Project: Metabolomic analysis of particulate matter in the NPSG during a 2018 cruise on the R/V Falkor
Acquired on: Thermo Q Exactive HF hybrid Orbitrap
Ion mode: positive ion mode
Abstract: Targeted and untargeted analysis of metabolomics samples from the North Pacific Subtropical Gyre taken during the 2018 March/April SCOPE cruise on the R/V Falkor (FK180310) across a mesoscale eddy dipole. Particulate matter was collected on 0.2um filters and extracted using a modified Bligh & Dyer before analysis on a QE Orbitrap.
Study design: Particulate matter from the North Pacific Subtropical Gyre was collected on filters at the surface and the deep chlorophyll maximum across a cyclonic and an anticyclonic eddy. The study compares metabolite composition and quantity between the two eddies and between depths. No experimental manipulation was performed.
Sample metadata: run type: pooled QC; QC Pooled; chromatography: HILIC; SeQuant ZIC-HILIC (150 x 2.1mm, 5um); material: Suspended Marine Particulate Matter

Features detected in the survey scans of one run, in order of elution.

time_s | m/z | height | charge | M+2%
905 | 313.144 | 5.4e4 | - | -
905 | 241.155 | 4.6e4 | - | -
905 | 130.933 | 4.4e4 | - | -
905 | 249.185 | 3.9e4 | - | -
905 | 297.170 | 3.9e4 | - | -
905 | 496.918 | 3.8e4 | - | -
905 | 279.159 | 3.6e4 | - | -
905 | 126.092 | 3.5e4 | - | -
906 | 436.254 | 5.2e4 | - | -
906 | 325.202 | 4.6e4 | - | -
907 | 124.038 | 1.7e5 | - | -
907 | 270.012 | 7.3e4 | - | -
907 | 230.175 | 3.7e4 | - | -
907 | 126.035 | 3.7e4 | - | -
907 | 111.067 | 3.7e4 | - | -
907 | 335.189 | 3.6e4 | - | -
907 | 207.138 | 3.5e4 | - | -
907 | 437.997 | 6.7e4 | - | -
907 | 183.078 | 5.0e4 | - | -
907 | 142.123 | 4.5e4 | - | -
907 | 142.048 | 3.7e4 | - | -
907 | 279.002 | 3.4e4 | - | -
908 | 141.014 | 4.2e4 | - | -
908 | 294.191 | 4.0e4 | - | -
908 | 327.180 | 3.6e4 | - | -
908 | 86.072 | 3.5e4 | - | -
910 | 160.097 | 4.3e4 | - | -
910 | 295.191 | 4.3e4 | - | -
910 | 212.212 | 3.6e4 | - | -
911 | 95.546 | 4.1e4 | - | -
911 | 159.117 | 3.5e4 | - | -
912 | 231.116 | 4.9e4 | - | -
912 | 127.112 | 3.9e4 | - | -
913 | 95.049 | 6.7e4 | - | -
913 | 143.070 | 4.6e4 | - | -
913 | 267.977 | 4.1e4 | - | -
913 | 227.212 | 3.8e4 | - | -
914 | 121.966 | 4.6e4 | - | -
914 | 102.067 | 3.6e4 | - | -
915 | 314.998 | 1.3e5 | - | -
915 | 247.961 | 4.6e4 | - | -
915 | 289.165 | 3.5e4 | - | -
915 | 117.103 | 3.2e4 | - | -
916 | 374.218 | 5.1e4 | - | -
917 | 227.417 | 3.2e4 | - | -
918 | 174.113 | 7.0e4 | - | -
918 | 232.191 | 3.9e4 | - | -
918 | 224.037 | 3.7e4 | - | -
918 | 272.186 | 3.4e4 | - | -
918 | 167.067 | 1.6e5 | - | -
918 | 104.082 | 8.9e4 | - | -
918 | 149.133 | 4.1e4 | - | -
918 | 352.233 | 3.3e4 | - | -
919 | 242.020 | 4.8e4 | - | -
919 | 406.244 | 4.6e4 | - | -
919 | 179.143 | 4.2e4 | - | -
919 | 122.105 | 3.2e4 | - | -
921 | 280.176 | 4.2e4 | - | -
921 | 130.098 | 3.8e4 | - | -
921 | 272.150 | 3.8e4 | - | -
922 | 95.050 | 7.0e4 | - | -
922 | 290.269 | 5.0e4 | - | -
924 | 179.054 | 1.1e5 | - | -
924 | 143.067 | 5.7e4 | - | -
924 | 273.133 | 4.7e4 | - | -
924 | 226.108 | 4.6e4 | - | -
924 | 286.165 | 4.1e4 | - | -
924 | 438.998 | 3.8e4 | - | -
925 | 308.171 | 9.4e4 | - | -
925 | 119.069 | 3.9e4 | - | -
925 | 105.954 | 3.9e4 | - | -
925 | 335.189 | 3.8e4 | - | -
925 | 112.062 | 3.4e4 | - | -
926 | 126.041 | 1.8e5 | - | -
926 | 165.064 | 1.3e5 | - | -
926 | 107.050 | 3.5e4 | - | -
927 | 360.238 | 4.2e4 | - | -
927 | 140.015 | 3.6e4 | - | -
927 | 153.102 | 3.5e4 | - | -
928 | 94.546 | 2.5e5 | - | -
928 | 240.022 | 1.6e5 | - | -
928 | 360.202 | 4.8e4 | - | -
928 | 418.244 | 4.4e4 | - | -
928 | 243.207 | 4.2e4 | - | -
928 | 325.202 | 4.1e4 | - | -
928 | 207.102 | 3.6e4 | - | -
928 | 324.202 | 9.1e4 | - | -
928 | 231.123 | 4.7e4 | - | -
928 | 173.117 | 3.6e4 | - | -
928 | 225.123 | 3.3e4 | - | -
928 | 203.092 | 3.2e4 | - | -
929 | 259.118 | 3.6e4 | - | -
930 | 83.050 | 5.0e4 | - | -
930 | 241.004 | 5.0e4 | - | -
930 | 338.218 | 4.9e4 | - | -
930 | 227.212 | 4.6e4 | - | -
930 | 137.060 | 4.2e4 | - | -
930 | 251.164 | 3.9e4 | - | -
930 | 159.016 | 3.5e4 | - | -
931 | 350.181 | 4.6e4 | - | -
